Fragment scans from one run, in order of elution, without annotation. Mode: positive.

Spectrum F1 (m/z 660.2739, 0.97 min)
[264.147,100];
[247.138,206];
[246.133,999];
[228.122,180];
[218.143,95];
[200.127,206];
[144.099,94];
[136.062,117];
[133.049,128];
[97.029,309]

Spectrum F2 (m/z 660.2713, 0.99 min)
[378.179,96];
[264.142,70];
[247.136,115];
[246.133,999];
[228.123,124];
[218.140,135];
[200.127,235];
[144.101,68];
[115.040,115];
[97.029,137]

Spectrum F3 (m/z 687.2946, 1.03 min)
[687.287,341];
[560.236,249];
[559.240,999];
[525.223,199];
[462.185,190];
[456.203,217];
[284.127,238];
[268.127,183];
[155.080,283];
[152.055,245]

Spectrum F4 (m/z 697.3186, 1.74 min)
[624.310,157];
[281.123,274];
[280.120,999];
[262.104,164];
[252.127,292];
[234.110,204];
[178.085,175];
[171.077,182];
[133.051,171];
[97.027,238]

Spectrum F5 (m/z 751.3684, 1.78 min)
[751.370,999];
[519.038,136];
[513.682,141];
[469.285,404];
[380.150,154];
[301.186,401];
[244.166,187];
[227.164,174];
[180.074,144];
[101.108,136]

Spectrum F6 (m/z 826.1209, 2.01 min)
[623.027,161];
[622.027,999];
[550.702,42];
[477.986,34];
[332.016,32];
[280.123,97];
[205.096,57];
[189.071,32];
[188.070,283];
[152.055,44]

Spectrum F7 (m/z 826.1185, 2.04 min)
[624.021,35];
[623.032,134];
[622.029,999];
[206.104,33];
[205.095,140];
[189.079,31];
[188.070,394]

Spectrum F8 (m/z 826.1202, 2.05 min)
[624.029,35];
[623.029,119];
[622.029,999];
[280.123,32];
[206.098,55];
[205.097,179];
[189.075,50];
[188.070,302];
[146.063,40]

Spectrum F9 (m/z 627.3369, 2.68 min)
[624.037,658];
[521.265,407];
[439.725,300];
[270.119,419];
[245.129,306];
[217.134,841];
[213.160,913];
[185.163,869];
[136.075,999];
[86.095,347]

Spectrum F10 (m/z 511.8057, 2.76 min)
[419.245,173];
[406.233,274];
[405.725,386];
[261.124,231];
[235.145,176];
[233.124,301];
[186.169,155];
[185.164,999];
[136.074,444];
[86.096,719]

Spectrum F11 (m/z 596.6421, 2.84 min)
[541.275,307];
[300.190,185];
[294.185,173];
[245.123,264];
[244.129,487];
[217.134,323];
[201.124,999];
[173.127,990];
[155.081,261];
[136.075,181]

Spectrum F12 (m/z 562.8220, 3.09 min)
[486.272,366];
[455.271,552];
[345.179,322];
[344.183,999];
[342.182,427];
[326.169,302];
[229.110,353];
[227.101,839];
[199.107,333];
[171.151,473]

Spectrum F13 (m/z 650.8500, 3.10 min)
[609.344,118];
[594.319,172];
[365.217,243];
[337.222,160];
[300.193,289];
[231.113,115];
[230.114,999];
[213.086,134];
[201.124,431];
[173.129,97]

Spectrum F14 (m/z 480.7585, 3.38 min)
[478.240,173];
[457.733,232];
[410.246,178];
[292.131,422];
[275.103,207];
[227.105,265];
[183.148,242];
[181.096,257];
[136.075,999];
[86.096,159]

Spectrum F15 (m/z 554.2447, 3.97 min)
[554.247,999];
[537.245,49];
[536.239,129];
[524.294,18];
[518.244,35];
[516.180,19];
[414.173,17];
[323.221,16];
[184.072,19];
[148.005,20]

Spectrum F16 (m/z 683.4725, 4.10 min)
[495.147,175];
[422.818,138];
[354.320,149];
[354.233,224];
[353.235,999];
[323.921,138];
[253.115,159];
[199.113,157];
[194.942,173];
[166.102,138]

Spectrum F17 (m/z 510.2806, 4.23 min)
[510.283,999];
[463.232,55];
[456.252,127];
[446.257,66];
[402.029,87];
[353.132,83];
[291.056,83];
[252.887,54];
[141.018,75];
[84.045,66]

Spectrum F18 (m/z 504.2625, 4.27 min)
[504.262,999];
[489.101,92];
[486.258,170];
[452.229,67];
[383.092,67];
[354.881,71];
[307.052,72];
[229.991,64];
[128.953,75];
[97.065,71]

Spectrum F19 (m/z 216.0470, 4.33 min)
[216.046,999];
[214.032,70];
[201.024,267];
[173.035,91];
[170.096,110];
[161.044,114];
[147.028,100];
[131.928,69];
[127.059,105];
[95.088,93]

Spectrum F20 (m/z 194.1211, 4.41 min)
[174.046,88];
[148.072,71];
[136.044,193];
[135.044,999];
[134.072,57];
[111.045,87];
[107.048,709];
[107.006,78];
[96.079,92];
[93.070,74]

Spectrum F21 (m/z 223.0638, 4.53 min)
[209.013,915];
[208.032,505];
[207.033,999];
[191.999,355];
[191.001,897];
[187.000,271];
[173.041,265];
[133.011,277];
[115.001,265];
[75.025,259]

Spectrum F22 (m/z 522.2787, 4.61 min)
[488.272,196];
[487.265,260];
[486.262,433];
[423.870,116];
[412.697,278];
[387.857,132];
[374.873,114];
[362.266,141];
[222.959,119];
[148.003,999]

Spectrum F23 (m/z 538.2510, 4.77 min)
[538.248,999];
[521.247,182];
[520.238,293];
[503.225,187];
[502.227,161];
[323.148,71];
[262.916,102];
[104.970,77];
[99.991,74];
[87.099,70]

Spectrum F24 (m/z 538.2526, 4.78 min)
[538.249,999];
[536.752,79];
[521.244,120];
[520.231,177];
[481.731,52];
[481.049,47];
[323.377,50];
[262.930,60];
[150.995,45];
[148.015,62]

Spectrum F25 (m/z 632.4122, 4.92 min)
[465.253,299];
[447.245,219];
[432.283,85];
[431.279,264];
[374.279,72];
[373.275,300];
[357.268,73];
[356.269,246];
[355.263,999];
[245.153,75]

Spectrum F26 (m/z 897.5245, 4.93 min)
[861.535,58];
[492.241,84];
[491.233,355];
[490.238,168];
[489.236,999];
[453.259,221];
[432.278,92];
[431.281,153];
[355.263,56];
[226.122,46]

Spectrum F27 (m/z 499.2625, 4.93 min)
[472.271,50];
[471.276,89];
[454.265,334];
[453.259,999];
[445.230,56];
[435.249,56];
[417.236,59];
[410.183,57];
[409.182,95];
[355.265,114]

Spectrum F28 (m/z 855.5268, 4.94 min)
[855.532,999];
[484.282,107];
[483.264,171];
[466.264,148];
[465.254,579];
[453.254,228];
[448.262,173];
[448.238,135];
[447.242,522];
[431.272,143]

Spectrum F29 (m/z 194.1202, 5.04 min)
[180.905,86];
[146.028,77];
[136.049,111];
[135.043,999];
[129.036,82];
[113.963,93];
[110.952,84];
[108.049,73];
[107.960,96];
[107.048,858]

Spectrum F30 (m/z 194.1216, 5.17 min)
[194.118,190];
[172.001,46];
[152.117,36];
[135.042,999];
[108.052,138];
[107.050,650];
[106.075,67];
[98.058,59];
[91.053,65]

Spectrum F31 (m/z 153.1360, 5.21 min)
[153.139,999];
[128.985,126];
[111.091,92];
[110.972,86];
[110.066,124];
[96.084,110];
[83.072,95]

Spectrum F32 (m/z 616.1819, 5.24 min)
[616.180,999];
[575.254,407];
[558.021,299];
[557.154,396];
[539.994,375];
[477.986,516];
[394.892,299];
[351.964,293];
[350.841,380];
[288.916,315]

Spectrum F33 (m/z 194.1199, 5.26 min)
[146.970,66];
[136.930,105];
[136.048,66];
[135.043,999];
[128.989,105];
[108.049,66];
[107.049,848];
[102.925,101];
[98.986,75];
[95.047,110]

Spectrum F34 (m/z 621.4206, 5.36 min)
[558.015,391];
[541.008,108];
[540.006,999];
[477.992,416];
[475.990,254];
[455.989,160];
[413.976,102];
[393.968,182];
[351.959,115];
[331.954,116]

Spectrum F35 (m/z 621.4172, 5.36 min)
[558.015,330];
[541.013,140];
[540.007,999];
[477.991,456];
[475.995,213];
[455.990,181];
[415.971,196];
[413.977,119];
[393.971,199];
[331.954,152]

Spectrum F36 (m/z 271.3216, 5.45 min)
[188.889,30];
[187.226,147];
[186.222,999];
[184.203,155];
[164.925,42];
[102.127,201];
[100.112,43]

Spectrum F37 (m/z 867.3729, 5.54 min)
[455.170,136];
[454.168,360];
[453.168,999];
[437.201,49]

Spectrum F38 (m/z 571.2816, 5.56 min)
[439.191,115];
[438.200,500];
[437.192,999];
[408.066,104];
[388.878,86];
[366.883,146];
[335.254,98];
[332.786,88];
[183.156,82];
[129.092,86]

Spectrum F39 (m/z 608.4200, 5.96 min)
[608.421,84];
[467.271,155];
[450.262,144];
[449.259,261];
[432.247,61];
[431.246,185];
[412.775,67];
[412.270,72];
[358.283,276];
[357.278,999]

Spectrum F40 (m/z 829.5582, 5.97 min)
[829.557,274];
[758.529,47];
[438.267,253];
[438.193,130];
[437.265,999];
[437.193,302];
[435.244,56];
[416.287,103];
[415.279,159];
[184.073,333]

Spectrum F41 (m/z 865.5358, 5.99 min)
[478.286,36];
[476.248,61];
[475.246,258];
[474.242,141];
[473.240,999];
[455.267,37];
[438.263,79];
[437.261,237];
[82.944,38];
[80.948,94]

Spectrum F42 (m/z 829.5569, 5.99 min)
[829.554,66];
[563.206,32];
[439.268,90];
[438.270,270];
[438.198,63];
[437.263,999];
[437.193,263];
[415.281,63];
[185.075,31];
[184.072,254]

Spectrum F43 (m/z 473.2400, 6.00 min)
[449.265,309];
[438.263,297];
[437.263,999];
[431.247,474];
[416.289,169];
[415.285,661];
[413.233,280];
[395.225,163];
[82.946,373];
[80.948,820]

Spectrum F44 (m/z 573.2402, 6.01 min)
[545.152,116];
[529.221,129];
[505.245,432];
[493.175,129];
[438.265,308];
[437.264,999];
[381.997,109];
[229.195,114];
[190.172,143];
[140.974,112]

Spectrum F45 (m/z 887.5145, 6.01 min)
[852.538,155];
[851.542,428];
[846.521,172];
[845.530,293];
[497.223,419];
[496.223,307];
[495.216,999];
[438.269,218];
[437.264,789];
[357.261,133]

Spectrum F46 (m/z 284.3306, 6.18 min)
[284.334,999];
[242.107,72];
[140.008,53];
[109.074,54];
[102.970,56];
[90.980,103];
[80.948,77]

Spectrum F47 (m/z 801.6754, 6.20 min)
[709.065,100];
[687.754,102];
[581.099,96];
[432.277,94];
[352.186,112];
[264.924,122];
[190.921,102];
[184.116,110];
[184.073,999];
[86.097,174]

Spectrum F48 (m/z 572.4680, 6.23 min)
[572.467,999];
[569.319,88];
[432.236,88];
[388.784,88];
[365.152,102];
[302.214,92];
[200.952,116];
[175.035,88];
[158.959,90];
[128.952,176]

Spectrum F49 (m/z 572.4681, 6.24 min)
[572.471,999];
[545.167,75];
[527.200,81];
[490.801,72];
[437.267,143];
[334.914,72];
[333.935,87];
[300.870,79];
[252.878,66];
[158.965,81]

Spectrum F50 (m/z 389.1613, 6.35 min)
[323.072,539];
[305.068,155];
[287.055,165];
[247.046,999];
[230.032,167];
[229.034,754];
[212.027,237];
[211.024,465];
[184.891,181];
[91.053,202]

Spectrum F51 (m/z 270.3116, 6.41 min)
[270.314,999];
[254.246,75];
[250.110,99];
[197.154,86];
[187.226,108];
[186.221,491];
[184.203,52];
[132.986,63];
[123.116,71];
[81.072,73]

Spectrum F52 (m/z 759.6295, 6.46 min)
[421.233,135];
[421.186,33];
[420.190,114];
[419.186,241];
[321.152,42];
[185.074,74];
[184.073,999];
[146.982,42];
[124.998,46];
[80.947,32]

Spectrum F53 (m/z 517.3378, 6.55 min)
[517.332,999];
[459.342,135];
[290.150,87];
[275.103,81];
[246.106,90];
[245.159,146];
[189.161,90];
[189.054,98];
[182.892,81];
[106.050,100]

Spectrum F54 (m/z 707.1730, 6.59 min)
[707.167,342];
[705.505,70];
[641.002,62];
[580.217,87];
[435.286,61];
[342.214,59];
[185.068,59];
[184.073,999];
[174.960,71];
[125.001,93]

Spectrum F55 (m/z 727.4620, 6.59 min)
[727.461,490];
[666.467,125];
[544.501,73];
[542.488,86];
[320.867,84];
[264.932,81];
[184.073,999];
[146.981,117];
[124.995,87];
[95.085,86]

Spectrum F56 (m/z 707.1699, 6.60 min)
[707.167,320];
[566.550,46];
[565.553,34];
[200.953,47];
[186.079,34];
[185.075,50];
[184.891,52];
[184.074,999];
[158.961,34];
[125.000,80]

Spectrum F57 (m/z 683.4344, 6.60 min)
[683.435,999];
[598.340,72];
[343.213,70];
[343.123,72];
[286.987,80];
[270.192,64];
[223.070,82];
[218.916,70];
[153.056,67];
[128.953,69]

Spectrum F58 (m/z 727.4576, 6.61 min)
[727.467,999];
[668.492,164];
[667.486,145];
[666.486,254];
[320.870,227];
[252.882,174];
[200.948,156];
[184.072,745];
[146.978,209];
[85.102,143]

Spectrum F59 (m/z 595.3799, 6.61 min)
[595.383,999];
[320.862,69];
[313.329,66];
[311.296,65];
[252.875,152];
[200.959,107];
[184.889,81];
[161.023,81];
[158.089,64];
[127.036,68]

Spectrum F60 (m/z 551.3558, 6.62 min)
[551.356,999];
[547.383,53];
[345.261,53];
[345.218,77];
[344.838,54];
[210.044,58];
[202.898,53];
[187.089,77];
[184.888,70];
[181.013,50]

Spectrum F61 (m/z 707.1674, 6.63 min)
[707.167,851];
[656.400,58];
[565.550,85];
[438.275,41];
[310.927,39];
[293.134,39];
[224.071,43];
[200.956,67];
[185.081,94];
[184.073,999]

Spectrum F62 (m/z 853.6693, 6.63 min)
[796.617,170];
[795.608,553];
[794.605,999];
[672.614,170];
[671.613,442];
[670.613,831];
[378.917,111];
[264.274,118];
[226.953,153];
[184.073,215]

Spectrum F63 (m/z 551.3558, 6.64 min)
[551.355,999];
[437.263,137];
[385.177,95];
[345.238,88];
[336.927,116];
[253.102,99];
[208.883,93];
[184.885,162];
[133.074,90];
[90.978,97]

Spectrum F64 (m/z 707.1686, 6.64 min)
[707.166,999];
[565.549,54];
[346.781,45];
[299.069,43];
[228.953,44];
[226.956,101];
[185.078,99];
[184.073,938];
[174.953,54];
[125.001,48]

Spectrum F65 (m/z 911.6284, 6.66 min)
[911.623,999];
[853.668,166];
[839.670,208];
[794.601,180];
[780.575,156];
[582.878,182];
[391.238,153];
[336.931,138];
[226.946,153];
[200.951,199]

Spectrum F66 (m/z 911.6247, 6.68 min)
[911.622,999];
[853.647,108];
[840.668,121];
[839.660,131];
[781.605,137];
[385.233,95];
[326.900,119];
[315.271,95];
[220.878,119];
[200.953,157]

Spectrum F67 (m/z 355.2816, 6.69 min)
[355.282,999];
[203.880,88];
[184.887,81];
[177.127,83];
[131.052,95];
[101.043,108];
[92.982,86];
[85.006,79];
[83.061,110];
[80.983,90]

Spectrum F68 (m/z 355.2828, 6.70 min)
[355.279,999];
[353.188,60];
[300.019,66];
[189.165,60];
[163.114,82];
[133.067,253];
[131.085,63];
[129.073,74];
[117.032,76];
[96.079,74]

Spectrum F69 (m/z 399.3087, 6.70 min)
[399.308,999];
[357.205,55];
[298.278,50];
[287.220,48];
[265.291,72];
[264.270,83];
[185.079,55];
[184.888,48];
[184.073,174];
[131.084,56]

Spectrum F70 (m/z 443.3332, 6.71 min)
[443.336,999];
[441.419,92];
[441.219,79];
[375.213,92];
[339.152,106];
[317.100,87];
[183.147,84];
[145.028,104];
[141.127,84];
[94.066,119]

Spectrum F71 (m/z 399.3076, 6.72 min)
[399.306,999];
[396.385,73];
[353.236,67];
[343.226,57];
[261.029,81];
[253.281,61];
[190.053,67];
[186.076,60];
[184.078,52];
[86.097,72]

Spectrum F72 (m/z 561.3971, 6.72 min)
[561.393,999];
[559.512,134];
[559.168,81];
[514.225,105];
[358.844,91];
[322.924,87];
[305.079,136];
[264.255,91];
[263.131,105];
[82.947,89]

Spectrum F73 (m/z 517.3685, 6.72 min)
[517.371,999];
[474.065,58];
[380.171,51];
[343.224,52];
[317.209,101];
[277.211,74];
[264.934,45];
[258.270,44];
[256.259,61];
[128.953,89]

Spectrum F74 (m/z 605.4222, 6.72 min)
[605.422,251];
[544.400,119];
[345.181,107];
[336.927,164];
[291.202,109];
[264.269,113];
[252.872,107];
[200.951,999];
[184.889,130];
[128.953,264]

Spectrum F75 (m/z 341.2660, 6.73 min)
[341.264,999];
[339.344,107];
[299.272,104];
[298.281,90];
[227.218,86];
[183.099,84];
[142.121,93];
[112.083,79];
[107.081,78];
[97.102,86]

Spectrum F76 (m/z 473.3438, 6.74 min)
[473.347,999];
[458.330,89];
[456.352,74];
[277.178,89];
[200.950,326];
[178.910,74];
[177.092,104];
[144.926,80];
[135.003,85];
[132.987,78]

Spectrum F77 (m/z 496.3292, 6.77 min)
[496.332,771];
[289.148,98];
[226.948,402];
[226.876,140];
[200.948,94];
[184.892,112];
[182.898,106];
[158.964,999];
[153.090,124];
[90.977,540]

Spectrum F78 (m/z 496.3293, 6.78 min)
[496.326,591];
[494.255,89];
[454.256,81];
[249.196,85];
[226.950,999];
[200.950,85];
[158.965,633];
[150.976,89];
[123.116,90];
[90.976,593]

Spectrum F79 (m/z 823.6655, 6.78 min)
[823.666,108];
[767.569,70];
[766.566,156];
[765.591,88];
[764.588,310];
[641.610,112];
[640.606,248];
[226.949,186];
[186.076,105];
[184.073,999]

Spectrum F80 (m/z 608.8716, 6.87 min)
[607.055,66];
[605.411,88];
[449.299,66];
[336.926,215];
[273.021,71];
[267.124,67];
[200.952,999];
[158.964,219];
[128.952,62];
[90.978,63]

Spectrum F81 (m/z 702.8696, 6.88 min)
[362.932,54];
[226.952,481];
[185.076,82];
[184.072,999];
[158.963,174];
[124.996,55];
[90.976,70]

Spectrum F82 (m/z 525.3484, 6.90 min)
[525.350,999];
[523.388,116];
[522.598,664];
[522.322,221];
[461.296,121];
[457.213,124];
[455.212,121];
[320.865,162];
[283.267,143];
[252.879,235]

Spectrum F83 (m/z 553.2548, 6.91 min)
[553.254,999];
[551.627,63];
[550.624,84];
[534.570,35];
[490.324,36];
[437.278,48];
[322.847,39];
[277.128,35];
[226.956,44];
[128.958,36]

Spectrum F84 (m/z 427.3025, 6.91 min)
[427.305,723];
[411.657,94];
[243.847,104];
[226.954,113];
[164.075,91];
[158.964,999];
[144.072,111];
[90.975,302];
[86.095,98];
[80.948,87]

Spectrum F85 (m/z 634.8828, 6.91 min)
[633.145,33];
[631.464,47];
[576.699,33];
[363.937,46];
[362.927,121];
[353.268,63];
[264.266,56];
[226.951,999];
[226.877,44];
[158.965,77]

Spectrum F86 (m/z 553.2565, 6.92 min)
[553.254,999];
[551.635,59];
[550.629,146];
[421.129,28];
[419.184,35];
[311.292,36];
[212.977,22];
[185.891,40];
[140.069,20];
[90.975,21]

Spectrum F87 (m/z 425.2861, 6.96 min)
[425.284,999];
[422.339,178];
[355.268,106];
[315.118,217];
[244.841,92];
[219.101,111];
[184.889,305];
[158.960,95];
[113.098,104];
[109.087,148]

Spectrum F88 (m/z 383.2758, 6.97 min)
[383.278,999];
[365.324,100];
[356.167,97];
[296.251,95];
[194.125,119];
[185.887,90];
[185.103,141];
[184.892,122];
[184.070,127];
[182.895,80]

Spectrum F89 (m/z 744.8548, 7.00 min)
[684.480,55];
[605.547,73];
[404.915,76];
[336.929,194];
[226.948,74];
[201.954,51];
[200.952,999];
[184.073,397];
[158.966,71];
[86.097,96]

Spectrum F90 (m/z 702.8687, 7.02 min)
[362.923,107];
[227.954,51];
[226.950,999];
[200.951,60];
[185.075,60];
[184.073,613];
[158.964,170];
[90.977,78];
[86.096,80];
[83.061,50]

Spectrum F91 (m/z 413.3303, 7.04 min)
[413.331,999];
[410.464,64];
[395.290,56];
[389.178,53];
[280.947,46];
[184.081,174];
[135.084,57];
[133.027,145];
[90.976,46];
[80.943,50]

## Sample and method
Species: Cutibacterium acnes
Mass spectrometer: maXis
Study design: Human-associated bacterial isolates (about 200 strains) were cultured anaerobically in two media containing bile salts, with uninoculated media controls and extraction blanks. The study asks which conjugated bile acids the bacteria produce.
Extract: methanol
Medium: fecal culture medium with bile salts
Strain: Propionibacterium acnes HL025PA2
Method: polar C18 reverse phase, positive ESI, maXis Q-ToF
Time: 72 h anaerobic incubation
Material: bacterial culture
Data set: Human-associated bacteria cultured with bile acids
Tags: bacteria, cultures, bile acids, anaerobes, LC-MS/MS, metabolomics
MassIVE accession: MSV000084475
